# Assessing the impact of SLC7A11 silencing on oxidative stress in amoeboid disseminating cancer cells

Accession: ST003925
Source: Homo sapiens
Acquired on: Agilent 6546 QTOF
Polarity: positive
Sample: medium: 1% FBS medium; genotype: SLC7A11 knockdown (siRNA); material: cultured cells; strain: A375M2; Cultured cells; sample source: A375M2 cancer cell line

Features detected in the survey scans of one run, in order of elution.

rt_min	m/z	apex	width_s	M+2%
16.95	224.236	6.1e3	9	-
16.95	470.356	6.1e3	4	-
16.95	340.013	6.1e3	9	-
16.95	127.122	5.4e3	8	-
16.95	340.604	5.2e3	8	-
16.95	339.824	4.9e3	8	-
16.95	340.058	4.5e3	10	-
16.97	308.293	2.4e4	8	-
16.97	290.282	1.7e4	8	-
16.97	256.262	1.5e4	9	-
16.97	361.317	1.4e4	6	-
16.97	339.734	9.7e3	8	-
16.97	310.308	9.2e3	8	-
16.97	339.665	9.0e3	7	-
16.97	252.267	8.5e3	8	-
16.97	268.298	6.8e3	11	-
16.97	339.785	6.6e3	9	-
16.97	339.895	6.2e3	8	-
16.97	339.962	5.4e3	9	-
16.97	126.090	5.4e3	7	-
16.98	339.577	1.9e4	9	-
16.98	515.279	1.8e4	23	-
16.98	339.644	1.4e4	8	-
16.98	339.689	9.9e3	9	-
16.98	271.292	6.5e3	8	-
16.98	339.872	6.0e3	6	-
16.98	339.769	5.9e3	10	-
16.98	339.921	5.3e3	4	-
16.98	339.610	5.3e3	10	-
17.00	621.413	4.5e3	18	-
17.02	369.186	5.9e3	8	-
17.03	374.327	4.9e3	6	-
17.05	525.370	7.1e3	23	-
17.05	374.323	4.7e3	6	-
17.07	277.175	7.8e3	6	-
17.07	401.285	5.2e3	8	-
17.08	449.146	1.4e4	5	-
17.08	371.324	1.4e4	7	-
17.08	490.358	1.2e4	5	-
17.08	365.311	1.2e4	4	-
17.08	298.308	8.5e3	4	-
17.08	587.300	6.9e3	20	-
17.08	316.319	6.8e3	4	-
17.08	343.330	6.3e3	6	-
17.08	393.306	6.0e3	7	-
17.08	468.376	5.3e3	5	-
17.10	372.308	6.6e3	4	-
17.12	569.376	4.8e3	18	-
17.12	338.260	4.6e3	6	-
17.13	515.353	5.7e3	9	-
17.15	513.264	8.0e3	12	-
17.17	416.349	7.1e3	6	-
17.17	380.252	5.9e3	5	-
17.18	402.234	5.7e3	5	-
17.18	898.314	5.1e3	8	-
17.18	264.267	5.0e3	6	-
17.18	544.338	4.5e3	16	-
17.20	287.084	1.4e4	71	-
17.20	456.196	6.9e3	11	-
17.20	355.242	4.8e3	8	-
17.22	319.056	2.0e4	7	-
17.22	311.305	9.2e3	5	-
17.22	570.360	6.1e3	14	-
17.22	118.085	5.1e3	32	-
17.23	555.379	1.1e4	12	-
17.23	423.196	6.1e3	8	-
17.25	103.955	1.3e4	252	-
17.25	315.154	7.8e3	6	-
17.25	944.642	5.0e3	10	-
17.27	426.366	1.9e4	8	-
17.27	507.195	1.1e4	6	-
17.27	351.192	6.0e3	5	-
17.28	448.348	1.4e4	8	-
17.30	951.592	1.8e4	6	28
17.30	412.351	1.3e4	6	-
17.30	256.298	1.2e4	6	-
17.30	460.267	5.6e3	5	-
17.30	848.534	5.6e3	6	-
17.32	415.208	1.2e4	5	-
17.32	867.366	5.7e3	4	-
17.32	967.585	5.5e3	6	-
17.33	293.293	8.4e3	5	-
17.37	305.170	2.2e4	9	-
17.37	359.144	1.5e4	5	-
17.37	391.327	1.4e4	5	-
17.37	475.321	9.7e3	24	-
17.38	617.245	1.4e4	8	-
17.38	562.463	8.5e3	11	-
17.38	339.298	5.2e3	5	-
17.38	948.733	4.6e3	4	-
17.40	474.412	1.5e4	6	-
17.40	824.607	9.6e3	6	-
17.40	317.293	5.2e3	4	-
17.40	439.228	5.0e3	5	-
17.42	329.134	1.3e4	6	-
17.42	327.176	8.0e3	5	-
17.42	606.489	7.5e3	8	-
17.42	105.953	7.4e3	53	-
17.42	650.516	5.8e3	7	-
17.43	518.438	1.3e4	6	-
17.43	429.185	6.5e3	38	-
17.43	694.542	4.7e3	6	-
17.43	624.313	4.5e3	16	-
17.45	409.340	1.2e4	6	-
17.45	645.297	6.7e3	15	-
17.45	410.372	6.0e3	7	-
17.45	251.124	5.5e3	10	-
17.45	113.059	5.5e3	7	-
17.45	353.340	5.1e3	39	-
17.45	355.279	5.1e3	39	-
17.45	467.187	4.9e3	9	-
17.47	256.299	1.2e4	6	-
17.47	393.149	9.9e3	7	-
17.47	249.155	5.2e3	37	-
17.47	504.349	4.9e3	7	-
17.48	433.340	1.8e4	6	-
17.48	339.152	8.9e3	7	-
17.48	334.308	6.7e3	5	-
17.48	295.188	4.9e3	6	-
17.50	269.136	1.5e4	7	-
17.50	135.079	1.2e4	6	-
17.50	163.074	1.1e4	6	-
17.50	181.121	8.2e3	7	-
17.50	209.116	7.7e3	8	-
17.50	331.166	7.3e3	6	-
17.50	367.161	5.6e3	4	-
17.50	329.226	5.2e3	10	-
17.50	345.182	4.5e3	6	-
17.52	241.142	1.6e4	7	-
17.52	453.169	1.6e4	6	-
17.52	107.085	1.4e4	6	-
17.52	335.099	5.4e3	79	-
17.52	371.274	4.9e3	21	-
17.52	195.100	4.7e3	7	-
17.53	468.306	1.2e4	8	-
17.53	305.282	9.8e3	46	-
17.53	359.144	6.9e3	7	-
17.55	490.288	1.3e4	7	-
17.55	504.339	1.1e4	25	-
17.55	540.406	5.8e3	8	-
17.55	425.154	5.2e3	11	-
17.55	325.319	5.2e3	6	-
17.57	417.141	1.8e4	6	-
17.57	104.106	1.3e4	19	-
17.57	482.358	1.2e4	26	-
17.57	529.353	9.0e3	8	-
17.57	590.452	5.7e3	53	-
17.57	782.560	5.2e3	32	-
17.57	547.343	4.9e3	14	-
17.58	409.181	2.3e4	10	-
17.58	555.377	1.3e4	11	-
17.58	337.319	6.1e3	6	-
17.58	930.690	5.3e3	8	-
17.60	963.498	1.0e4	6	-
17.60	493.244	7.8e3	6	-
17.60	351.175	5.3e3	7	-
17.60	347.303	4.6e3	4	-
17.62	353.350	1.4e4	7	-
17.62	194.116	1.1e4	6	-
17.62	427.170	8.1e3	19	-
17.62	325.160	4.5e3	10	-
17.63	524.295	6.0e3	17	-
17.63	343.150	5.4e3	8	-
17.63	713.418	5.2e3	14	-
17.65	335.217	6.3e3	21	-
17.65	495.216	5.9e3	5	-
17.67	319.309	1.6e4	4	-
17.67	307.074	1.2e4	5	-
17.67	471.229	6.8e3	6	-
17.67	285.092	5.5e3	6	-
17.68	623.312	1.3e4	51	-
17.68	449.146	9.6e3	6	-
17.68	546.276	5.3e3	18	-
17.70	647.388	1.6e4	7	13
17.70	789.420	1.3e4	7	-
17.70	771.514	1.2e4	7	-
17.70	391.329	1.0e4	6	-
17.70	377.164	7.4e3	5	-
17.70	273.086	6.6e3	7	-
17.70	415.118	6.0e3	5	-
17.70	496.385	4.5e3	5	-
17.72	318.313	1.7e4	5	-
17.72	913.547	9.5e3	6	36
17.72	235.131	8.9e3	7	-
17.72	330.334	4.9e3	5	-
17.73	281.294	1.7e4	5	-
17.73	355.300	5.2e3	17	-
17.73	583.318	4.5e3	32	-
17.75	371.144	7.3e3	12	-
17.75	280.299	7.2e3	5	-
17.77	645.295	9.8e3	63	-
17.77	431.244	9.6e3	7	-
17.77	481.262	5.7e3	15	-
17.78	451.191	1.8e4	5	-
17.78	555.388	1.4e4	38	-
17.78	307.223	6.4e3	10	-
17.78	505.339	5.2e3	30	-
17.80	249.108	1.1e4	7	-
17.80	299.100	5.4e3	6	-
17.82	315.155	1.5e4	6	-
